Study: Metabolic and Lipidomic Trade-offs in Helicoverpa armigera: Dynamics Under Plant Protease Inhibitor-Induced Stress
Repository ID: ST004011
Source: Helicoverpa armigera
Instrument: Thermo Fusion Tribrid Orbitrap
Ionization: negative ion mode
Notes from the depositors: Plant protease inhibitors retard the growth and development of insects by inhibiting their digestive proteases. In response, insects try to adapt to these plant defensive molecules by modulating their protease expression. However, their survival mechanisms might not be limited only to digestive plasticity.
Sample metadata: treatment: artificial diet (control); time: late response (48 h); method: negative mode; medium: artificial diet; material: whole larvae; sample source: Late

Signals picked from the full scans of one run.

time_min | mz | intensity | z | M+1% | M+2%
0.88 | 327.4676 | 2.2e4 | - | - | -
0.88 | 733.5139 | 2.2e4 | - | - | -
0.88 | 369.2290 | 2.1e4 | - | - | -
0.88 | 331.0158 | 2.1e4 | - | - | -
0.88 | 596.2628 | 2.1e4 | - | - | -
0.88 | 347.1864 | 1.8e4 | - | - | -
0.88 | 700.5036 | 1.6e4 | - | - | -
0.88 | 411.2395 | 1.6e4 | - | - | -
0.88 | 317.2334 | 1.5e4 | - | - | -
0.88 | 565.1455 | 1.5e4 | - | - | -
0.88 | 428.2667 | 1.2e4 | - | - | -
0.88 | 267.1605 | 9.5e3 | - | - | -
0.91 | 415.2111 | 7.4e4 | - | - | -
0.91 | 673.4557 | 7.0e4 | 1 | 45 | -
0.91 | 542.3715 | 5.6e4 | - | - | -
0.91 | 357.2290 | 5.3e4 | - | - | -
0.91 | 481.1833 | 5.3e4 | 1 | 21 | -
0.91 | 663.5078 | 5.2e4 | 1 | 47 | -
0.91 | 401.2552 | 4.2e4 | 1 | 32 | -
0.91 | 699.4486 | 4.2e4 | - | - | -
0.91 | 486.3197 | 3.6e4 | - | - | -
0.91 | 341.1403 | 3.5e4 | - | - | -
0.91 | 363.1952 | 3.1e4 | - | - | -
0.91 | 677.4886 | 2.9e4 | - | - | -
0.91 | 482.2883 | 2.5e4 | - | - | -
0.91 | 671.4398 | 2.5e4 | - | - | -
0.91 | 477.2507 | 2.4e4 | - | - | -
0.91 | 345.1709 | 2.3e4 | - | - | -
0.91 | 371.2449 | 2.2e4 | - | - | -
0.91 | 435.2612 | 2.2e4 | - | - | -
0.91 | 405.2054 | 2.1e4 | - | - | -
0.91 | 514.3166 | 1.7e4 | - | - | -
0.91 | 842.5438 | 1.5e4 | - | - | -
0.91 | 419.2659 | 1.5e4 | - | - | -
0.91 | 501.2484 | 1.5e4 | - | - | -
0.91 | 442.3182 | 1.3e4 | - | - | -
0.91 | 447.2404 | 9.1e3 | - | - | -
0.95 | 399.2371 | 8.5e4 | 1 | 18 | -
0.95 | 489.2174 | 8.4e4 | 1 | 21 | -
0.95 | 449.2556 | 7.4e4 | 1 | 32 | -
0.95 | 544.3872 | 6.1e4 | - | - | -
0.95 | 683.4750 | 6.0e4 | 1 | 45 | -
0.95 | 414.2507 | 5.9e4 | 1 | 19 | -
0.95 | 506.2861 | 5.8e4 | - | - | -
0.95 | 985.5049 | 5.5e4 | 1 | 51 | -
0.95 | 585.4027 | 4.4e4 | 1 | 30 | -
0.95 | 367.2262 | 4.3e4 | - | - | -
0.95 | 332.2421 | 4.2e4 | - | - | -
0.95 | 311.1876 | 4.2e4 | - | - | -
0.95 | 679.4430 | 3.6e4 | - | - | -
0.95 | 700.4500 | 3.4e4 | 1 | 54 | -
0.95 | 329.2595 | 3.3e4 | - | - | -
0.95 | 589.4350 | 3.3e4 | - | - | -
0.95 | 362.1733 | 2.9e4 | - | - | -
0.95 | 645.4607 | 2.9e4 | - | - | -
0.95 | 705.3297 | 2.9e4 | - | - | -
0.95 | 313.1450 | 2.8e4 | - | - | -
0.95 | 623.4185 | 2.7e4 | - | - | -
0.95 | 289.1813 | 2.4e4 | - | - | -
0.95 | 324.1908 | 2.2e4 | - | - | -
0.95 | 555.3552 | 2.2e4 | - | - | -
0.95 | 805.5349 | 2.2e4 | - | - | -
0.95 | 437.2667 | 2.0e4 | - | - | -
0.95 | 939.4991 | 2.0e4 | - | - | -
0.95 | 643.4454 | 1.8e4 | - | - | -
0.95 | 270.1716 | 1.8e4 | - | - | -
0.95 | 491.2329 | 1.7e4 | - | - | -
0.95 | 284.1873 | 1.7e4 | - | - | -
0.95 | 561.4029 | 1.7e4 | - | - | -
0.95 | 459.1912 | 1.7e4 | - | - | -
0.95 | 452.2779 | 1.6e4 | - | - | -
0.95 | 465.2718 | 1.6e4 | - | - | -
0.95 | 427.2346 | 1.6e4 | - | - | -
0.95 | 515.3240 | 1.4e4 | - | - | -
0.95 | 529.3401 | 1.3e4 | - | - | -
0.95 | 439.2465 | 1.3e4 | - | - | -
0.95 | 343.1550 | 1.2e4 | - | - | -
0.95 | 453.2506 | 1.1e4 | - | - | -
0.95 | 361.1798 | 1.1e4 | - | - | -
0.97 | 407.2211 | 6.8e4 | 1 | 24 | -
0.97 | 639.4498 | 5.9e4 | 1 | 48 | -
0.97 | 521.2981 | 5.5e4 | 1 | 29 | -
0.97 | 441.2617 | 5.0e4 | 1 | 40 | 19
0.97 | 490.2587 | 4.9e4 | 1 | 24 | -
0.97 | 429.1596 | 4.4e4 | - | - | -
0.97 | 392.2300 | 4.3e4 | - | - | -
0.97 | 684.5076 | 3.7e4 | 1 | 43 | -
0.97 | 457.2453 | 3.7e4 | - | - | -
0.97 | 643.4820 | 3.3e4 | 1 | 47 | -
0.97 | 655.3871 | 3.0e4 | - | - | -
0.97 | 323.1307 | 3.0e4 | - | - | -
0.97 | 471.2607 | 2.9e4 | - | - | -
0.97 | 365.1973 | 2.3e4 | - | - | -
0.97 | 453.2630 | 2.2e4 | - | - | -
0.97 | 387.1928 | 2.2e4 | - | - | -
0.97 | 463.2920 | 2.1e4 | - | - | -
0.97 | 580.2885 | 2.0e4 | - | - | -
0.97 | 539.2641 | 2.0e4 | - | - | -
0.97 | 447.1672 | 1.8e4 | - | - | -
0.97 | 609.4010 | 1.7e4 | - | - | -
0.97 | 455.2664 | 1.6e4 | - | - | -
0.97 | 661.4337 | 1.6e4 | - | - | -
0.97 | 427.2108 | 1.5e4 | - | - | -
0.97 | 485.2390 | 1.4e4 | - | - | -
0.97 | 677.4279 | 1.3e4 | - | - | -
0.97 | 543.2808 | 1.3e4 | - | - | -
0.97 | 466.2929 | 1.1e4 | - | - | -
0.97 | 335.1860 | 1.1e4 | - | - | -
1.00 | 611.2854 | 4.5e4 | 1 | 36 | -
1.00 | 275.1658 | 4.4e4 | - | - | -
1.00 | 395.2068 | 4.1e4 | - | - | -
1.00 | 686.5236 | 3.9e4 | 1 | 42 | -
1.00 | 281.1762 | 3.7e4 | - | - | -
1.00 | 452.3029 | 3.5e4 | - | - | -
1.00 | 349.2022 | 3.3e4 | - | - | -
1.00 | 583.3869 | 3.3e4 | - | - | -
1.00 | 663.4482 | 3.0e4 | 1 | 44 | -
1.00 | 283.0617 | 3.0e4 | - | - | -
1.00 | 315.1605 | 2.4e4 | - | - | -
1.00 | 549.1710 | 1.9e4 | - | - | -
1.00 | 273.1500 | 1.8e4 | - | - | -
1.00 | 515.3600 | 1.8e4 | - | - | -
1.00 | 428.1517 | 1.7e4 | - | - | -
1.00 | 481.2817 | 1.7e4 | - | - | -
1.00 | 682.4907 | 1.4e4 | - | - | -
1.00 | 370.2608 | 1.2e4 | - | - | -
1.00 | 615.4494 | 1.2e4 | - | - | -
1.03 | 253.1449 | 6.9e4 | 1 | 13 | -
1.03 | 514.2490 | 4.1e4 | - | - | -
1.03 | 465.2090 | 4.1e4 | - | - | -
1.03 | 273.2075 | 3.9e4 | - | - | -
1.03 | 390.2422 | 3.5e4 | - | - | -
1.03 | 704.4876 | 2.5e4 | - | - | -
1.03 | 367.2132 | 2.1e4 | - | - | -
1.03 | 483.2977 | 1.7e4 | - | - | -
1.03 | 417.2614 | 1.6e4 | - | - | -
1.03 | 446.3128 | 1.2e4 | - | - | -
1.03 | 533.1967 | 1.1e4 | - | - | -
1.03 | 508.3017 | 1.1e4 | - | - | -
1.03 | 539.3243 | 1.0e4 | - | - | -
1.06 | 343.2494 | 6.2e4 | 1 | 23 | -
1.06 | 516.2641 | 5.2e4 | 1 | 46 | -
1.06 | 499.3283 | 5.0e4 | 1 | 25 | -
1.06 | 271.1919 | 4.1e4 | - | - | -
1.06 | 374.2453 | 4.0e4 | - | - | -
1.06 | 578.3111 | 3.8e4 | 1 | 31 | -
1.06 | 479.2659 | 2.8e4 | 1 | 34 | -
1.06 | 405.2500 | 2.4e4 | - | - | -
1.06 | 419.2768 | 2.1e4 | - | - | -
1.06 | 299.1654 | 2.0e4 | - | - | -
1.06 | 415.2454 | 1.5e4 | - | - | -
1.06 | 353.2336 | 1.4e4 | - | - | -
1.06 | 319.1917 | 1.3e4 | - | - | -
1.06 | 553.3396 | 1.3e4 | - | - | -
1.06 | 401.9953 | 1.2e4 | - | - | -
1.06 | 511.3507 | 1.1e4 | - | - | -
1.06 | 581.3703 | 1.1e4 | - | - | -
1.06 | 668.5121 | 1.0e4 | - | - | -
1.06 | 367.2494 | 1.0e4 | - | - | -
1.06 | 356.2814 | 9.2e3 | - | - | -
1.09 | 467.2656 | 8.0e4 | 1 | 32 | -
1.09 | 297.2074 | 7.9e4 | 1 | 16 | -
1.09 | 392.2579 | 6.5e4 | 1 | 23 | 27
1.09 | 512.2329 | 5.3e4 | 1 | 23 | -
1.09 | 357.2651 | 4.8e4 | - | - | -
1.09 | 725.4863 | 4.3e4 | 1 | 40 | -
1.09 | 339.2177 | 3.3e4 | - | - | -
1.09 | 388.2264 | 3.2e4 | - | - | -
1.09 | 437.2552 | 3.0e4 | 1 | 29 | -
1.09 | 497.3131 | 3.0e4 | 1 | 30 | -
1.09 | 478.3191 | 2.9e4 | 1 | 32 | -
1.09 | 375.0528 | 2.8e4 | - | - | -
1.09 | 439.2709 | 2.6e4 | - | - | -
1.09 | 331.1135 | 2.3e4 | - | - | -
1.09 | 659.2616 | 2.1e4 | - | - | -
1.09 | 485.3130 | 2.0e4 | - | - | -
1.09 | 337.2023 | 1.9e4 | - | - | -
1.09 | 355.2493 | 1.9e4 | - | - | -
1.09 | 514.3025 | 1.9e4 | - | - | -
1.09 | 399.1921 | 1.6e4 | - | - | -
1.09 | 513.2714 | 1.4e4 | - | - | -
1.09 | 321.2071 | 1.1e4 | - | - | -
1.09 | 352.2497 | 1.1e4 | - | - | -
1.09 | 552.3194 | 1.0e4 | - | - | -
1.12 | 550.3142 | 7.7e4 | - | - | -
1.12 | 333.2070 | 7.6e4 | 1 | 23 | -
1.12 | 423.2520 | 6.8e4 | 1 | 27 | 24
1.12 | 421.2712 | 6.0e4 | 1 | 28 | -
1.12 | 458.2401 | 6.0e4 | - | - | -
1.12 | 555.2274 | 5.0e4 | 1 | 38 | -
1.12 | 480.2608 | 4.2e4 | - | - | -
1.12 | 495.2975 | 4.2e4 | - | - | -
1.12 | 309.1714 | 3.2e4 | - | - | -
1.12 | 387.2754 | 2.7e4 | - | - | -
1.12 | 369.2396 | 2.7e4 | - | - | -
1.12 | 509.2374 | 2.6e4 | - | - | -
1.12 | 523.1570 | 2.5e4 | - | - | -
1.12 | 283.1376 | 2.0e4 | - | - | -
1.12 | 501.2709 | 1.8e4 | - | - | -
1.12 | 272.1870 | 1.7e4 | - | - | -
1.12 | 542.3452 | 1.5e4 | - | - | -
1.12 | 327.1795 | 1.5e4 | - | - | -
1.12 | 236.1055 | 1.4e4 | - | - | -
1.12 | 386.0212 | 1.4e4 | - | - | -
1.12 | 222.0498 | 1.3e4 | - | - | -
1.12 | 390.2233 | 1.3e4 | - | - | -
1.12 | 278.1763 | 1.3e4 | - | - | -
1.12 | 325.2137 | 1.2e4 | - | - | -
1.12 | 709.4916 | 1.1e4 | - | - | -
1.12 | 459.2610 | 1.0e4 | - | - | -
1.12 | 467.2244 | 1.0e4 | - | - | -
1.12 | 290.0374 | 9.6e3 | - | - | -
1.15 | 567.2582 | 5.1e4 | 1 | 28 | -
1.15 | 707.4751 | 4.4e4 | 1 | 44 | -
1.15 | 419.2210 | 2.9e4 | - | - | -
1.15 | 385.2601 | 2.6e4 | - | - | -
1.15 | 547.2588 | 2.2e4 | - | - | -
1.15 | 613.3013 | 2.2e4 | - | - | -
1.15 | 413.2177 | 1.6e4 | - | - | -
1.15 | 543.2273 | 1.6e4 | - | - | -
1.15 | 450.2713 | 1.4e4 | - | - | -
1.15 | 409.2363 | 1.3e4 | - | - | -
1.15 | 441.2865 | 1.2e4 | - | - | -
1.15 | 545.2432 | 1.1e4 | - | - | -
1.15 | 537.3441 | 9.6e3 | - | - | -
1.18 | 351.2178 | 6.3e4 | 1 | 21 | -
1.18 | 311.2118 | 3.9e4 | - | - | -
1.18 | 421.2368 | 2.6e4 | - | - | -
1.18 | 335.2229 | 2.3e4 | - | - | -
1.18 | 362.7146 | 2.1e4 | - | - | -
1.18 | 267.1141 | 1.9e4 | - | - | -
1.18 | 311.2369 | 1.6e4 | - | - | -
1.18 | 264.9347 | 1.4e4 | - | - | -
1.18 | 699.5066 | 1.4e4 | - | - | -
1.18 | 396.2400 | 1.4e4 | - | - | -
1.18 | 492.3338 | 1.2e4 | - | - | -
1.18 | 439.3071 | 1.2e4 | - | - | -
1.18 | 665.4628 | 1.1e4 | - | - | -
1.18 | 394.8920 | 1.1e4 | - | - | -
1.18 | 605.4072 | 1.0e4 | - | - | -
1.18 | 569.3706 | 9.9e3 | - | - | -
1.18 | 503.2870 | 9.3e3 | - | - | -
1.18 | 469.9830 | 9.0e3 | - | - | -
1.18 | 337.2386 | 9.0e3 | - | - | -
1.21 | 580.3265 | 8.8e4 | 1 | 34 | -
1.21 | 459.2030 | 5.0e4 | 1 | 30 | -
1.21 | 475.2106 | 4.6e4 | - | - | -
1.21 | 471.3331 | 3.3e4 | - | - | -
1.21 | 540.2485 | 2.9e4 | - | - | -
1.21 | 492.2372 | 2.9e4 | - | - | -
1.21 | 484.2687 | 2.6e4 | - | - | -
1.21 | 531.2579 | 2.4e4 | - | - | -
1.21 | 332.9220 | 1.9e4 | - | - | -
1.21 | 387.2866 | 1.6e4 | - | - | -
1.21 | 531.1597 | 1.5e4 | - | - | -
1.21 | 389.2099 | 1.3e4 | - | - | -
1.21 | 655.3345 | 1.3e4 | - | - | -
1.21 | 533.2979 | 1.1e4 | - | - | -
1.24 | 263.1655 | 8.2e4 | - | - | -
1.24 | 407.2805 | 6.1e4 | - | - | -
1.24 | 395.1845 | 5.4e4 | 1 | 22 | -
1.24 | 447.1980 | 5.0e4 | 1 | 24 | -
1.24 | 494.2894 | 4.8e4 | - | - | -
1.24 | 535.3130 | 4.7e4 | 1 | 23 | -
1.24 | 317.2121 | 4.5e4 | - | - | -
1.24 | 327.2290 | 3.9e4 | - | - | -
1.24 | 448.1746 | 3.5e4 | 1 | 44 | -
1.24 | 545.1619 | 3.2e4 | - | - | -
1.24 | 470.1952 | 3.0e4 | - | - | -
1.24 | 411.1486 | 2.9e4 | - | - | -
1.24 | 513.0914 | 2.9e4 | - | - | -
1.24 | 323.2230 | 2.7e4 | - | - | -
1.24 | 404.3021 | 2.5e4 | - | - | -
1.24 | 410.1407 | 2.5e4 | - | - | -
1.24 | 515.1859 | 1.9e4 | - | - | -
1.24 | 359.2266 | 1.5e4 | - | - | -
1.24 | 465.2864 | 1.4e4 | - | - | -
1.24 | 369.1818 | 1.4e4 | - | - | -
1.24 | 499.1716 | 1.3e4 | - | - | -
1.24 | 360.2758 | 1.1e4 | - | - | -
1.24 | 443.2657 | 9.1e3 | - | - | -
1.27 | 379.2256 | 5.8e4 | 1 | 20 | -
1.27 | 347.1996 | 4.6e4 | 1 | 28 | 36
1.27 | 311.2137 | 3.9e4 | - | - | -
1.27 | 661.2617 | 3.7e4 | 1 | 37 | -
1.27 | 389.2549 | 3.5e4 | 1 | 29 | -
1.27 | 311.2158 | 3.1e4 | - | - | -
1.27 | 295.1918 | 2.6e4 | - | - | -
1.27 | 333.1353 | 2.4e4 | - | - | -
1.27 | 491.2749 | 1.9e4 | - | - | -
1.27 | 394.1455 | 1.7e4 | - | - | -
1.27 | 527.2844 | 1.6e4 | - | - | -
1.27 | 685.2618 | 1.5e4 | - | - | -
1.27 | 417.1688 | 1.2e4 | - | - | -
1.27 | 569.3257 | 9.4e3 | - | - | -
1.27 | 583.1736 | 9.2e3 | - | - | -
1.33 | 699.4256 | 3.1e4 | 1 | 49 | -
1.33 | 540.2355 | 2.3e4 | - | - | -
1.33 | 474.2629 | 2.1e4 | - | - | -
1.33 | 511.3285 | 1.6e4 | - | - | -
1.33 | 441.1816 | 1.5e4 | - | - | -
1.33 | 523.3198 | 1.4e4 | - | - | -
1.33 | 255.1969 | 1.4e4 | - | - | -
1.33 | 777.5177 | 1.3e4 | - | - | -
1.33 | 374.2186 | 9.4e3 | - | - | -
1.35 | 312.0686 | 5.9e4 | - | - | -
1.35 | 579.3946 | 3.8e4 | 1 | 37 | -
1.35 | 254.1763 | 2.1e4 | - | - | -
1.35 | 455.3019 | 2.1e4 | - | - | -
1.35 | 422.2317 | 1.9e4 | - | - | -
1.35 | 309.1538 | 1.9e4 | - | - | -
1.35 | 571.4222 | 1.6e4 | - | - | -
1.35 | 701.5215 | 1.4e4 | - | - | -
1.35 | 555.2583 | 1.3e4 | - | - | -
1.35 | 327.2541 | 1.2e4 | - | - | -
1.35 | 599.1468 | 1.1e4 | - | - | -
1.35 | 462.2581 | 1.1e4 | - | - | -
1.35 | 468.2373 | 1.0e4 | - | - | -
1.38 | 647.4517 | 8.8e4 | 1 | 37 | -
1.38 | 453.3226 | 8.2e4 | 1 | 27 | -
1.38 | 384.2758 | 7.4e4 | 1 | 26 | -
1.38 | 425.2663 | 5.5e4 | 1 | 27 | -
1.38 | 365.1408 | 3.4e4 | 1 | 19 | -
1.38 | 313.2544 | 2.8e4 | - | - | -
1.38 | 581.2744 | 2.5e4 | - | - | -
1.38 | 652.5174 | 2.3e4 | - | - | -
1.38 | 437.2677 | 2.2e4 | - | - | -
1.38 | 436.2822 | 1.7e4 | - | - | -
1.38 | 311.2391 | 1.5e4 | - | - | -
1.38 | 601.4691 | 1.5e4 | - | - | -
1.38 | 313.2150 | 1.2e4 | - | - | -
1.38 | 439.2820 | 1.2e4 | - | - | -
1.38 | 427.2320 | 1.2e4 | - | - | -
1.38 | 409.2714 | 1.2e4 | - | - | -
1.38 | 498.2537 | 1.1e4 | - | - | -
1.38 | 387.1712 | 1.1e4 | - | - | -
1.38 | 424.2476 | 1.0e4 | - | - | -
1.38 | 433.1284 | 9.4e3 | - | - | -
1.38 | 663.4260 | 9.4e3 | - | - | -
1.41 | 413.1642 | 8.2e4 | 1 | 14 | -
1.41 | 371.1974 | 7.3e4 | 1 | 21 | 36
1.41 | 412.1563 | 6.5e4 | - | - | -
1.41 | 465.1877 | 6.4e4 | 1 | 23 | -
1.41 | 376.2345 | 6.1e4 | 1 | 27 | -
1.41 | 479.3020 | 5.1e4 | 1 | 30 | -
1.41 | 665.4412 | 4.7e4 | 1 | 46 | -
1.41 | 398.2164 | 4.5e4 | - | - | -
1.41 | 396.1613 | 4.0e4 | 1 | 17 | -
1.41 | 443.1970 | 3.3e4 | 1 | 20 | -
1.41 | 496.3054 | 3.2e4 | - | - | -
1.41 | 311.2351 | 3.2e4 | - | - | -
1.41 | 607.4229 | 3.0e4 | 1 | 38 | -
1.41 | 473.2217 | 2.9e4 | 1 | 45 | -
1.41 | 271.1917 | 2.9e4 | - | - | -
1.41 | 510.2843 | 2.9e4 | - | - | -
1.41 | 490.2907 | 2.8e4 | - | - | -
1.41 | 472.2476 | 2.8e4 | - | - | -
1.41 | 456.1462 | 2.7e4 | - | - | -
1.41 | 411.2157 | 2.3e4 | - | - | -
1.41 | 715.4392 | 2.2e4 | - | - | -
1.41 | 633.3819 | 2.2e4 | - | - | -
1.41 | 495.2042 | 2.2e4 | - | - | -
1.41 | 363.2544 | 2.0e4 | - | - | -
1.41 | 468.3080 | 2.0e4 | - | - | -
1.41 | 311.5987 | 1.8e4 | - | - | -
1.41 | 314.8922 | 1.6e4 | - | - | -
1.41 | 985.6960 | 1.6e4 | - | - | -
1.41 | 560.3002 | 1.5e4 | - | - | -
1.41 | 498.2842 | 1.5e4 | - | - | -
1.41 | 450.2979 | 1.5e4 | - | - | -
1.41 | 426.2173 | 1.4e4 | - | - | -
1.41 | 655.4801 | 1.3e4 | - | - | -
1.41 | 491.2245 | 1.2e4 | - | - | -
1.41 | 420.2372 | 1.2e4 | - | - | -
1.41 | 482.3213 | 1.1e4 | - | - | -
1.41 | 298.2026 | 1.0e4 | - | - | -
1.41 | 632.2803 | 1.0e4 | - | - | -
1.44 | 517.2014 | 8.3e4 | 1 | 26 | -
1.44 | 314.2322 | 7.7e4 | - | - | -
1.44 | 717.4550 | 4.8e4 | 1 | 46 | -
1.44 | 533.1754 | 4.0e4 | 1 | 27 | -
1.44 | 458.1619 | 3.4e4 | - | - | -
1.44 | 435.2969 | 3.1e4 | - | - | -
1.44 | 345.2106 | 3.0e4 | - | - | -
1.44 | 601.1632 | 3.0e4 | - | - | -
1.44 | 359.2444 | 2.9e4 | 1 | 21 | -
1.44 | 391.2260 | 2.5e4 | - | - | -
1.44 | 465.3226 | 2.5e4 | - | - | -
1.44 | 564.2931 | 2.2e4 | - | - | -
1.44 | 785.4430 | 2.1e4 | 1 | 43 | -
1.44 | 733.4294 | 1.6e4 | - | - | -
1.44 | 645.4363 | 1.6e4 | 1 | 53 | -
1.44 | 469.2426 | 1.5e4 | - | - | -
1.44 | 801.4165 | 1.3e4 | - | - | -
1.44 | 345.1838 | 1.2e4 | - | - | -
1.44 | 403.2704 | 1.2e4 | - | - | -
1.44 | 460.2477 | 1.1e4 | - | - | -
1.44 | 853.4305 | 1.1e4 | - | - | -
1.44 | 707.4263 | 9.1e3 | - | - | -
1.46 | 267.1968 | 4.1e4 | - | - | -
